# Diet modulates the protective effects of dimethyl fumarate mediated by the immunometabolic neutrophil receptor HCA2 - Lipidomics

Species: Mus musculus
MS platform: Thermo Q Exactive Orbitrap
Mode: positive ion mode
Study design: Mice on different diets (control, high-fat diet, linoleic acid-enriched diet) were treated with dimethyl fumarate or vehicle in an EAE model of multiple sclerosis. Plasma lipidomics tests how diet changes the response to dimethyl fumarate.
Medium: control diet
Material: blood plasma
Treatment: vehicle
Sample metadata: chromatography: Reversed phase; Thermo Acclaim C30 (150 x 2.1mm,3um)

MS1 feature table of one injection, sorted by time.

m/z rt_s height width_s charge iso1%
785.4433 74 1.0e7 13 - -
795.4080 77 8.1e7 8 - -
743.3958 77 7.6e7 8 2 70
721.3827 77 6.0e7 8 2 69
817.9226 77 5.5e7 8 - -
699.3701 77 5.3e7 8 1 35
677.3572 77 4.2e7 8 - -
707.8585 77 4.1e7 8 - -
875.4728 77 3.5e7 8 - -
825.4079 77 3.5e7 8 - -
759.3692 77 3.3e7 8 - -
803.3951 77 3.2e7 8 - -
655.3444 77 3.0e7 8 - -
685.8457 77 2.7e7 8 2 80
897.9875 77 2.5e7 8 - -
788.4246 77 2.3e7 8 - -
633.3318 77 1.8e7 8 2 74
737.8581 77 1.7e7 8 - -
1287.7002 77 1.5e7 10 1 73
730.8738 77 1.2e7 8 - -
752.8864 77 1.2e7 8 - -
1347.6993 77 1.2e7 10 1 68
1199.6472 77 1.2e7 8 - -
1303.6750 77 1.1e7 10 1 63
740.9219 80 1.5e7 8 - -
782.4698 82 1.7e7 13 - -
760.4562 82 1.6e7 13 2 64
694.4179 82 1.3e7 13 2 75
672.4049 82 1.2e7 13 2 63
804.4821 82 1.0e7 13 2 71
738.4439 85 1.7e7 13 2 75
716.4306 85 1.5e7 13 2 63
279.1145 101 1.8e7 10 1 15
542.3213 130 2.9e7 12 1 32
518.3214 135 3.2e7 13 1 28
468.3058 139 2.1e7 12 1 22
590.3181 144 3.6e7 12 1 33
568.3365 145 4.6e8 12 1 33
494.3212 145 8.8e7 12 1 27
1135.6645 145 2.0e7 9 1 67
1133.6480 145 1.1e7 12 1 70
1157.6476 145 1.1e7 9 1 75
1111.6650 148 3.1e7 13 1 64
1013.6506 148 9.8e6 15 - -
566.3186 151 2.1e7 17 1 30
1109.6475 151 1.9e7 13 1 68
544.3366 154 8.5e8 14 1 32
1087.6659 154 1.0e8 13 1 62
1085.6477 154 3.4e7 14 1 57
526.3256 154 1.6e7 14 1 41
1063.6658 157 1.9e8 11 1 62
520.3367 159 1.9e9 15 1 29
1039.6661 159 3.4e8 12 1 58
502.3259 159 4.3e7 14 1 30
570.3517 162 2.4e7 23 1 27
482.3210 162 1.8e7 14 1 25
1580.9773 162 1.2e7 12 1 98
1061.6475 163 6.1e7 14 1 60
455.2694 166 7.8e7 9 1 28
542.3181 166 4.4e7 17 1 31
483.2449 166 1.2e7 14 1 31
1037.6472 171 1.9e7 11 1 55
508.3364 171 1.1e7 15 1 27
1015.6594 172 2.5e7 24 1 47
546.3516 174 1.3e8 15 1 33
1042.6842 174 1.5e7 12 - -
518.3183 177 4.8e7 25 1 26
496.3367 185 2.8e9 13 1 26
991.6666 185 6.9e8 13 1 56
1013.6480 185 8.9e7 22 1 50
478.3261 185 7.7e7 13 1 27
1508.9779 185 3.2e7 13 1 74
1486.9960 185 1.8e7 12 1 67
1261.3124 185 1.0e7 12 2 94
1017.6820 193 1.7e8 13 1 57
1024.7257 193 5.4e7 13 1 57
1039.6637 193 3.9e7 12 1 50
454.2896 193 1.0e7 16 1 25
522.3525 196 9.8e8 12 1 29
529.3959 196 2.4e8 12 1 28
1043.6976 196 1.1e8 10 1 56
1050.7412 196 5.3e7 10 1 55
504.3417 196 2.5e7 12 1 26
528.3896 196 1.4e7 15 - -
1065.6795 198 4.2e7 11 1 58
1072.7233 198 1.6e7 11 1 68
544.3342 201 4.6e7 16 1 28
485.2611 201 1.2e7 16 1 22
540.3628 204 9.9e6 11 1 25
548.3678 209 3.8e7 10 1 30
482.3579 214 4.3e7 12 1 24
510.3530 217 6.6e7 12 1 28
532.3347 219 1.2e7 12 1 27
616.1738 221 3.0e7 18 1 41
508.3744 224 1.8e7 12 1 30
1137.6997 236 9.8e6 22 1 59
524.3691 241 2.5e9 13 1 29
1047.7309 241 5.4e8 11 1 59
1069.7124 241 1.8e8 13 1 57
506.3585 241 6.1e7 13 1 28
1593.0741 241 4.4e7 11 1 116
1331.3933 241 2.3e7 11 2 151
1593.5763 241 2.0e7 8 2 261
1070.2139 241 1.8e7 13 1 30
1073.7468 241 1.4e7 11 1 57
1571.0922 241 1.1e7 8 - -
550.3841 244 5.0e7 12 1 31
482.3228 244 1.2e7 14 1 22
546.3507 247 2.0e8 24 1 29
487.2778 247 4.5e7 17 1 26
562.3246 247 1.2e7 24 1 28
538.3864 262 3.0e7 11 1 30
510.3918 264 1.2e7 11 1 30
574.3846 287 2.0e7 9 1 31
552.4028 289 2.7e7 10 1 32
675.6762 351 5.9e7 9 1 49
338.3413 351 4.8e7 9 1 24
360.3231 351 9.7e6 9 1 22
778.5367 417 1.2e7 14 1 47
780.5516 420 9.6e7 15 1 49
802.5333 420 1.6e7 15 1 45
854.5668 424 5.3e7 14 1 55
876.5488 424 1.1e7 12 1 53
804.5513 427 9.0e7 16 1 50
701.5575 427 8.3e7 14 1 44
723.5392 427 2.8e7 14 1 46
826.5332 427 1.8e7 16 1 47
754.5365 436 1.9e7 15 1 47
830.5673 443 1.9e8 15 1 53
852.5487 443 3.3e7 15 1 52
608.4632 443 1.3e7 13 1 36
781.5549 446 6.9e7 18 1 28
802.5335 446 2.5e7 18 - -
730.5364 450 6.0e7 14 1 46
752.5185 450 1.1e7 14 1 43
778.5333 459 6.5e7 19 1 46
689.5571 459 2.9e7 13 1 42
792.5511 459 2.6e7 13 1 53
846.5202 459 1.1e7 16 1 47
806.5668 462 6.4e8 18 1 51
756.5518 462 4.7e8 22 1 46
828.5480 462 8.2e7 15 1 48
1584.0923 462 1.4e7 15 1 103
1562.1098 462 1.4e7 25 1 91
856.5823 462 1.0e7 24 1 50
896.5353 462 1.0e7 12 1 58
1634.1082 462 9.9e6 12 1 100
1612.1259 462 9.7e6 15 1 105
802.5332 469 2.9e7 17 1 53
818.5659 469 1.3e7 17 1 53
780.5516 472 2.7e8 17 1 47
599.5012 472 6.8e7 13 1 42
876.5564 472 3.0e7 13 1 49
719.5675 472 1.2e7 13 1 47
881.5122 472 1.1e7 13 1 53
859.5298 472 1.0e7 13 1 51
782.5674 479 1.1e9 16 1 48
804.5484 479 1.0e8 19 1 49
1564.1257 479 3.5e7 13 1 92
625.5171 479 2.8e7 16 1 44
1586.1071 479 2.2e7 13 1 106
768.5524 482 3.9e7 16 1 46
902.5726 482 1.3e7 16 1 48
575.5017 484 2.4e7 12 1 39
794.5673 491 2.6e7 17 1 49
623.5022 491 1.3e7 15 1 45
601.5178 491 1.2e7 15 1 41
744.5526 496 1.2e8 14 1 46
1194.8157 496 5.0e7 14 1 77
766.5343 496 1.8e7 11 1 47
816.5880 496 1.2e7 14 1 50
896.5352 499 1.1e7 14 - -
828.5480 502 9.9e7 28 1 52
1562.1100 502 1.1e7 11 1 108
806.5679 505 4.5e9 17 1 51
1612.1273 505 4.1e8 14 1 103
1634.1083 505 4.5e7 17 1 120
770.5678 505 4.3e7 20 1 52
2440.6710 505 1.9e7 14 1 89
1634.6127 505 1.4e7 14 1 58
2389.1747 505 9.7e6 8 1 81
703.5730 507 6.2e8 17 1 44
1509.1325 507 7.6e7 14 1 91
806.6466 507 2.4e7 14 1 54
806.6306 507 1.8e7 14 - -
1531.1144 507 1.1e7 17 1 98
806.4666 507 1.0e7 17 1 48
2389.6707 507 9.9e6 12 - -
725.5545 510 1.6e7 25 1 46
832.5822 513 9.2e8 16 1 52
1638.1421 513 8.1e7 15 1 104
706.5366 513 3.0e7 16 1 38
1660.1237 513 2.1e7 16 1 114
738.6453 517 3.0e8 17 1 46
854.5641 517 4.5e7 14 1 54
1664.1581 517 1.8e7 16 1 103
792.5880 520 5.2e7 14 1 51
737.6396 520 1.3e7 14 - -
732.5522 524 2.6e8 17 1 46
804.5483 527 8.4e7 21 1 48
